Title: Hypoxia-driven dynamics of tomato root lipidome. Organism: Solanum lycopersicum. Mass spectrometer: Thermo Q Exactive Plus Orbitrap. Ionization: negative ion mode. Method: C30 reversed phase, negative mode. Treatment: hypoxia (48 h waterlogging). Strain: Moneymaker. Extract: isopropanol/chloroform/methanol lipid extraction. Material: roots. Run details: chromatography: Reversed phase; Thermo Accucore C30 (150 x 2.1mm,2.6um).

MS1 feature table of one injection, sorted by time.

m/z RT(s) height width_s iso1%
497.2886 202 1.5e5 10 -
432.2965 202 1.3e5 17 -
702.3345 202 1.3e5 14 70
383.2592 202 9.5e4 19 -
190.8875 202 7.4e4 189 -
567.3496 202 7.0e4 33 -
701.3358 202 7.0e4 13 -
280.8983 202 5.4e4 18 -
448.1299 204 2.4e5 18 -
158.9812 204 1.3e5 27 -
158.9089 204 1.1e5 21 -
158.9689 204 1.1e5 8 -
407.1686 204 6.3e4 19 -
226.9780 205 1.9e5 43 -
158.9682 205 1.2e5 24 -
112.9808 205 9.6e4 16 -
358.1091 207 6.4e4 16 -
409.2361 207 5.3e4 53 -
127.0388 209 9.7e4 56 -
116.9224 209 6.5e4 42 -
484.3314 210 3.3e5 25 -
115.9598 210 1.4e5 21 -
116.9316 210 8.0e4 14 -
219.1604 212 5.7e4 16 -
144.9283 213 1.1e5 24 -
195.8101 213 1.1e5 8 -
219.1839 213 9.4e4 17 -
228.8533 213 8.7e4 35 -
321.8142 213 7.6e4 10 -
319.8171 213 6.9e4 8 -
295.8668 213 6.2e4 37 -
170.8322 213 6.2e4 14 -
228.9054 213 5.2e4 50 -
293.8697 215 1.5e5 45 -
163.8963 215 1.4e5 46 -
179.8914 215 1.4e5 49 -
197.8072 215 1.3e5 8 -
277.8748 215 7.1e4 25 -
524.2994 216 1.6e5 14 31
115.9151 216 1.2e5 10 -
